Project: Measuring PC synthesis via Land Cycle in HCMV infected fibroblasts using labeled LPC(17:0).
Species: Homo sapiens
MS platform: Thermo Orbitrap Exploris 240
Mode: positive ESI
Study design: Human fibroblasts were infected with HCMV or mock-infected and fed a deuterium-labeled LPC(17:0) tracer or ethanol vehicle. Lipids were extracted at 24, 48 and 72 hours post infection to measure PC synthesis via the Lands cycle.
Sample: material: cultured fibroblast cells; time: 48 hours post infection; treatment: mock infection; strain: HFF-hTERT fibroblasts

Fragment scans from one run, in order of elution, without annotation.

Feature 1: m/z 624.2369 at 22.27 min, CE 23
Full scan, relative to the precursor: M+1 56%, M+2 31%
{"MZ": [93.9479,202.0657,202.0891,239.0950,242.2605,295.1035,304.9406,322.7135],
 "relInt": [52,89,100,65,49,62,57,52]}

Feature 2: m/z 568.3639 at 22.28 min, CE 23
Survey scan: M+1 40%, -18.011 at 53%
{"MZ": [62.9434,70.9197,165.0856,337.2296,408.3902,538.4521],
 "relInt": [92,91,100,88,84,98]}

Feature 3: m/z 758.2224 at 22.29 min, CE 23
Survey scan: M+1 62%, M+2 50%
{"MZ": [149.0453,167.0558,184.0730,202.0658,221.0849,225.0428,239.0954,277.2272,279.0311,281.0507,295.1039,299.0617,334.9536,341.0172,355.0699,359.0289,415.0374,429.0886,503.1073,758.2205],
 "relInt": [12,13,21,10,18,15,19,4,5,35,6,100,4,13,52,40,42,74,59,7]}

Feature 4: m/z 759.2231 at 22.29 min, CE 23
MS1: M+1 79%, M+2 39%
{"MZ": [149.0450,167.0559,184.0733,221.0849,225.0436,227.2390,239.0951,281.0514,282.0519,299.0618,300.0617,355.0705,356.0721,359.0290,360.0285,415.0354,416.0379,429.0877,430.0893,503.1094,504.1080,524.4850],
 "relInt": [18,10,72,22,13,9,16,35,21,100,60,36,26,26,22,39,33,41,43,36,58,10]}

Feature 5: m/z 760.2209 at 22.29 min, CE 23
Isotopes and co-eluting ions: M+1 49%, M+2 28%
{"MZ": [149.0453,184.0733,202.0658,239.0950,281.0519,299.0612,300.0626,301.0601,355.0707,356.0713,357.0700,359.0284,360.0289,361.0262,415.0362,417.0376,429.0891,430.0912,431.0861,503.1059,504.1076,505.1078],
 "relInt": [8,100,9,6,15,40,17,16,14,7,10,7,6,9,10,11,12,13,23,6,12,16]}

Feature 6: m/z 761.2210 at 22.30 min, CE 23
{"MZ": [184.0733,185.0776,299.0618,300.0627,357.0678,417.0353,430.0898,431.0847,432.0884,505.1036,506.1054],
 "relInt": [100,3,11,8,5,4,3,4,4,5,9]}

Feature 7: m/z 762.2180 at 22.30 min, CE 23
{"MZ": [164.9203,184.0732,185.0770,299.0618,300.0627,301.0587,505.4189,577.5195,593.0047,721.5673],
 "relInt": [7,100,14,8,7,11,7,27,7,9]}

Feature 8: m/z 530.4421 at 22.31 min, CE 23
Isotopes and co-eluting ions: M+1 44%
{"MZ": [56.9863,90.9826,134.0618,202.0658],
 "relInt": [61,59,58,100]}

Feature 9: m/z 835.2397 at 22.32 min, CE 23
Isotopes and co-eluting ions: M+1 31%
{"MZ": [184.0735,202.0890,207.9983,279.8421,355.0707,356.0717,357.0678,403.2346,457.4719,747.4920,748.4933,776.5985],
 "relInt": [53,32,23,17,33,22,37,18,16,100,40,30]}

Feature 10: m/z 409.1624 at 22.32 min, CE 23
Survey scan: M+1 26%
{"MZ": [106.9275,156.1175,168.1895,202.0656,297.9869,318.7922,409.1617],
 "relInt": [10,10,11,18,10,12,100]}

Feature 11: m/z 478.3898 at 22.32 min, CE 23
{"MZ": [55.4673,56.3720,63.5744,78.3327,81.7862,84.3858,93.0116,162.6938,196.0500,200.4984,345.8964],
 "relInt": [79,79,94,85,93,89,84,95,91,84,100]}

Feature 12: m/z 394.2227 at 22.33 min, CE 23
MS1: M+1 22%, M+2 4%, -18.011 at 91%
{"MZ": [74.8744,190.9662,275.9120,280.8050],
 "relInt": [99,98,100,92]}

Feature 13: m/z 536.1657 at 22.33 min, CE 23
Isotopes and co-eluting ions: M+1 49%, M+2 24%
{"MZ": [89.0782,97.0786,154.9656,202.0890,281.0513,299.0623,307.1030,367.1883,415.0374,503.1085],
 "relInt": [22,23,30,55,38,100,24,25,37,28]}

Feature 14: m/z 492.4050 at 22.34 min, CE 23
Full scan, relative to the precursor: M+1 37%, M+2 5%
{"MZ": [57.3981,58.4322,77.6684,77.6780,88.7034,108.5775,125.5306,135.5856,196.2198,203.0707,225.5517,251.4444,312.4527],
 "relInt": [100,80,95,84,91,94,86,96,91,79,82,79,94]}

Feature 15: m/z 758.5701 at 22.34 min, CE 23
{"MZ": [149.0449,167.0561,184.0733,221.0842,225.0437,239.0952,281.0513,282.0523,295.1037,299.0616,300.0638,341.0185,355.0699,356.0709,359.0282,415.0366,416.0393,429.0889,430.0902,503.1069,504.1083,758.5669],
 "relInt": [9,7,100,19,8,16,30,8,8,83,14,11,31,7,29,32,5,41,11,44,16,17]}

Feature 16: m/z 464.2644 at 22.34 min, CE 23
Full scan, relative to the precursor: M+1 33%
{"MZ": [65.0460,126.0031,185.0028,194.8940,202.0890,306.2287],
 "relInt": [46,49,49,53,100,54]}

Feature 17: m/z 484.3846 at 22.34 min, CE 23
{"MZ": [63.5117,67.5709,119.3254,133.3761,139.6825,150.3951,154.0722,327.6572],
 "relInt": [96,96,82,84,100,81,79,99]}

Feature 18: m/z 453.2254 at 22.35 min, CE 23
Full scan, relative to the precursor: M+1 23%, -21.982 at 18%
{"MZ": [127.9991,140.9170,179.9513,202.0657,333.7697,453.2253],
 "relInt": [12,11,14,24,16,100]}

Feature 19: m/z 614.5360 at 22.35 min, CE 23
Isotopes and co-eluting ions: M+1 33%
{"MZ": [72.9939,164.8067,202.0891,241.1868],
 "relInt": [46,52,100,49]}

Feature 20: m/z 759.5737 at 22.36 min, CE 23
{"MZ": [149.0450,184.0732,221.0848,239.0950,281.0509,282.0519,299.0616,300.0623,301.0601,341.0179,355.0707,356.0719,359.0285,360.0298,415.0367,416.0380,429.0884,430.0891,431.0883,503.1074,504.1077,505.1060],
 "relInt": [18,100,20,25,31,15,99,37,19,14,31,19,28,19,26,27,33,40,20,16,45,25]}

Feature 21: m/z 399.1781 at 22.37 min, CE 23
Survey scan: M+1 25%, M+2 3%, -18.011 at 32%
{"MZ": [64.0482,101.9971,134.1174,399.1776],
 "relInt": [1,1,1,100]}

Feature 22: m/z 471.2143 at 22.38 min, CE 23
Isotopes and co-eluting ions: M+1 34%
{"MZ": [152.9053,428.4938,445.1625,471.2136],
 "relInt": [12,12,12,100]}

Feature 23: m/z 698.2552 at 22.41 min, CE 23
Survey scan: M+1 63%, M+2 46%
{"MZ": [221.0842,239.0949,295.1027,299.0618,344.9705,348.0061,369.1217,685.9565],
 "relInt": [36,48,30,30,24,23,100,28]}

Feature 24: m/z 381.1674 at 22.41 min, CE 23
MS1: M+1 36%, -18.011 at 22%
{"MZ": [59.0240,82.9114,98.1064,106.9788,173.8433,202.0657,255.1928,264.2859,381.1674],
 "relInt": [3,3,3,3,3,5,3,3,100]}

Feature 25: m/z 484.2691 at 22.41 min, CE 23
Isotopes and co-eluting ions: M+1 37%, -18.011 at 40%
{"MZ": [76.3624,84.0382,100.0770,112.5612,120.5356,125.7818,484.2750],
 "relInt": [22,23,26,24,23,23,100]}

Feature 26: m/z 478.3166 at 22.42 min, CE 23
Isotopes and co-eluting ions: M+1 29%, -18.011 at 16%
{"MZ": [99.0993,117.9063,142.9827,148.9048,174.8640,202.0890,229.9702,246.1665,394.6609,451.8224],
 "relInt": [51,59,66,54,62,100,62,58,56,61]}

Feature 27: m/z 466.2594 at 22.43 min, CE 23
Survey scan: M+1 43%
{"MZ": [81.9529,98.8882,123.1549,170.0586,244.8602],
 "relInt": [97,82,82,100,91]}

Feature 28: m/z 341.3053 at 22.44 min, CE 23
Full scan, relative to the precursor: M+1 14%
{"MZ": [59.9812,65.0324,75.0133,104.9090,173.0961,341.3046],
 "relInt": [12,10,9,11,21,100]}

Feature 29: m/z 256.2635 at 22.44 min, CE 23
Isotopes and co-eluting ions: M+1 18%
{"MZ": [256.0455,256.1839,256.2634],
 "relInt": [1,1,100]}

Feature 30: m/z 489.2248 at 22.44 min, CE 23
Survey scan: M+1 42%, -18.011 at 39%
{"MZ": [55.9263,77.0956,80.0481,80.8761,91.0850,106.0929,150.0624,340.3658,449.5231,489.2250],
 "relInt": [4,3,4,4,3,4,3,4,3,100]}

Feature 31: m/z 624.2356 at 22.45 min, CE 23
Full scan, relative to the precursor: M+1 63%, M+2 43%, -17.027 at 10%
{"MZ": [88.9783,100.9524,164.9202,207.0328,221.0836,263.0780,382.1300,442.4955,575.7980],
 "relInt": [69,77,76,91,100,67,74,79,72]}

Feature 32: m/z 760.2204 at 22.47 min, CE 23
{"MZ": [184.0732],
 "relInt": [100]}

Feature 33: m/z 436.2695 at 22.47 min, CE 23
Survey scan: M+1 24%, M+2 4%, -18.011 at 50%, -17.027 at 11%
{"MZ": [61.8998,74.0168,265.2352,398.3140],
 "relInt": [100,90,81,89]}

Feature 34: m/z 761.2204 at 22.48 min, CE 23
{"MZ": [184.0733,185.0770],
 "relInt": [100,5]}

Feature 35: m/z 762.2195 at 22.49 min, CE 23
{"MZ": [184.0733,185.0770,253.2662,299.0622,300.0618,553.9033,577.5192],
 "relInt": [100,14,3,4,3,3,11]}

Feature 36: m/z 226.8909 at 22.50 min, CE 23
{"MZ": [52.9584,90.9764,169.7953,226.8913],
 "relInt": [42,45,42,100]}

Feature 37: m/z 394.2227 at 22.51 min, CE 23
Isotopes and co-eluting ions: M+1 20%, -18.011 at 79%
{"MZ": [56.9406,100.9923,230.8681,236.8944,262.0484],
 "relInt": [84,100,73,88,94]}

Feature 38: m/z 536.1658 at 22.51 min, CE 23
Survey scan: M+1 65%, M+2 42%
{"MZ": [63.9624,109.9690,202.0890,208.8532,269.0229,281.0511,299.0616,415.0387,450.5100,503.1054],
 "relInt": [23,30,45,29,27,38,100,45,27,38]}

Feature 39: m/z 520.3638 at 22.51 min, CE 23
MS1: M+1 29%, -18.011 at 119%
{"MZ": [90.0695,136.8468,219.1728,444.4889],
 "relInt": [76,83,95,100]}

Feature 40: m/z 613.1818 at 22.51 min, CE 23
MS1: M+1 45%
{"MZ": [75.0827,163.8001,260.9650,356.0703,357.0681,358.0688,374.0971,570.5327],
 "relInt": [27,31,26,60,100,75,30,29]}

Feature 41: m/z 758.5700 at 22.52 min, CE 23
{"MZ": [184.0732,221.0843,239.0947,281.0508,295.1034,299.0617,300.0640,355.0704,359.0283,360.0295,415.0365,416.0384,429.0882,430.0906,503.1066,504.1078,758.5685],
 "relInt": [100,6,8,11,3,38,4,11,11,3,14,4,20,4,18,6,20]}

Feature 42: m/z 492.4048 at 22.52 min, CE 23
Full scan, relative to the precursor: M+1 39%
{"MZ": [122.9973,197.8691,428.3280,439.3705],
 "relInt": [97,98,100,90]}

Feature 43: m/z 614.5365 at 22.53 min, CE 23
{"MZ": [95.9104,111.9959,357.0654,577.2523],
 "relInt": [83,72,100,83]}

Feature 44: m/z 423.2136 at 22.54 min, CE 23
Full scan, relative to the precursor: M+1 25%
{"MZ": [56.0163,88.0976,112.0007,185.9363,233.7764,371.3896,423.2139],
 "relInt": [6,5,6,7,5,6,100]}

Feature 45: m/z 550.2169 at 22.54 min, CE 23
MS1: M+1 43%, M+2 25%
{"MZ": [61.8972,168.1711,177.9858,202.0658,228.1022,404.3348,426.7744,442.3780],
 "relInt": [50,63,55,100,63,57,67,55]}

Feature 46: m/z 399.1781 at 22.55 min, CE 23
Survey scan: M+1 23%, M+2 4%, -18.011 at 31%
{"MZ": [69.0226,79.9637,107.0867,136.0688,283.2321,399.1777],
 "relInt": [1,1,1,1,1,100]}

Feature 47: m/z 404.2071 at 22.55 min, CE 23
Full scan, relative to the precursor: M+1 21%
{"MZ": [103.9697,108.9160,119.9770,265.8043,276.1441,366.0173,382.4536],
 "relInt": [100,89,87,84,82,95,84]}

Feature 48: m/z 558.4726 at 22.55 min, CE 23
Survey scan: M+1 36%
{"MZ": [71.0026,337.2308,356.6679,357.0459,493.8086],
 "relInt": [71,100,95,84,93]}

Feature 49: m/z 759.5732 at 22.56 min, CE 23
{"MZ": [184.0732,221.0842,225.0434,239.0956,281.0510,282.0528,299.0614,300.0621,355.0703,356.0727,359.0293,360.0290,415.0377,416.0368,417.0350,429.0900,430.0894,431.0877,503.1072,504.1080,505.1073,759.5745],
 "relInt": [88,14,17,20,39,22,100,52,37,31,32,17,31,31,12,39,50,22,32,48,23,14]}

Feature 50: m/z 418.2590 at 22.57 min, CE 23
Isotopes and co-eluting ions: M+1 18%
{"MZ": [79.9781,147.8361,150.9546,163.8751,184.8302,284.0019],
 "relInt": [86,78,100,94,84,87]}

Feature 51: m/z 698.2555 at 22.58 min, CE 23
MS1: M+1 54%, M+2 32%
{"MZ": [88.9781,90.0555,164.9208,221.0846,225.0418,239.0942,295.1037,299.0595,341.9177,369.1228,417.7660],
 "relInt": [46,42,48,47,52,100,92,46,44,95,44]}

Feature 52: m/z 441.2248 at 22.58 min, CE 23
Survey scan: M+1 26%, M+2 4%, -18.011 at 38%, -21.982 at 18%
{"MZ": [76.0064,114.0487,120.0146,161.8423,301.7206,441.2243],
 "relInt": [2,3,2,3,2,100]}

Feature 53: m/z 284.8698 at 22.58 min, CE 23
{"MZ": [109.9123,164.9207],
 "relInt": [43,100]}

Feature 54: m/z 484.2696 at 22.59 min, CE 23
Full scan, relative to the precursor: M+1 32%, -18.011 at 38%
{"MZ": [85.1217,123.0387,134.9238,249.8598,340.2801,484.2768],
 "relInt": [27,30,27,25,26,100]}

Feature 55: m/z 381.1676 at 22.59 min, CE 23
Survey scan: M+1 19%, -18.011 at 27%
{"MZ": [153.1581,206.7917,267.0026,381.1669],
 "relInt": [4,4,4,100]}

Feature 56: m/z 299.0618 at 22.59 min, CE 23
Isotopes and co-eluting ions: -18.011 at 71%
{"MZ": [70.0638,75.9289,82.9582,87.9632,108.1091,175.1786,179.8648],
 "relInt": [86,100,88,100,84,88,94]}

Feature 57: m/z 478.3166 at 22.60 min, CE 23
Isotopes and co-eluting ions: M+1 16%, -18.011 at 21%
{"MZ": [51.0385,79.0463,202.0660,250.1351,325.9538,373.7632,402.7578,411.0104],
 "relInt": [43,43,100,47,49,52,46,46]}

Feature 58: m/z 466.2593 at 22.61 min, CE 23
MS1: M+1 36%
{"MZ": [51.0294,201.0560,202.0891,230.1322,232.7371,322.1615],
 "relInt": [47,55,100,53,42,44]}

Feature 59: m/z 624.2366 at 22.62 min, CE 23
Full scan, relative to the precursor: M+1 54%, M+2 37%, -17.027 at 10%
{"MZ": [71.9623,72.9075,77.9290,88.9783,90.9765,91.0540,91.0838,164.9207,169.0584,358.8299],
 "relInt": [61,62,70,70,64,68,68,100,78,61]}

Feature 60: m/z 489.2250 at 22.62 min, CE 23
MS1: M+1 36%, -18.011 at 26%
{"MZ": [56.9324,202.0657,238.7863,300.1036,320.2880,330.9578,355.2545,387.1981,418.9978,433.2503,468.9274,489.2243],
 "relInt": [4,8,4,4,5,5,5,5,5,5,5,100]}

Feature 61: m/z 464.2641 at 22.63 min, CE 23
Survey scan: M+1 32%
{"MZ": [80.0640,103.9709,130.1435,142.9131,163.1218,238.2810,243.9467,298.1005,359.1733],
 "relInt": [71,100,92,80,80,72,67,76,86]}

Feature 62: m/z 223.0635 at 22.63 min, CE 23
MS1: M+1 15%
{"MZ": [80.9997,114.9481,136.0749,202.0657,223.0635],
 "relInt": [27,26,28,39,100]}

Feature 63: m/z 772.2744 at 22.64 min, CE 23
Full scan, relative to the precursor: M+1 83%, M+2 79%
{"MZ": [184.0737,203.0710,210.0239,269.3231,286.2082,336.4137,351.9929,703.4063],
 "relInt": [100,43,40,42,36,44,35,44]}
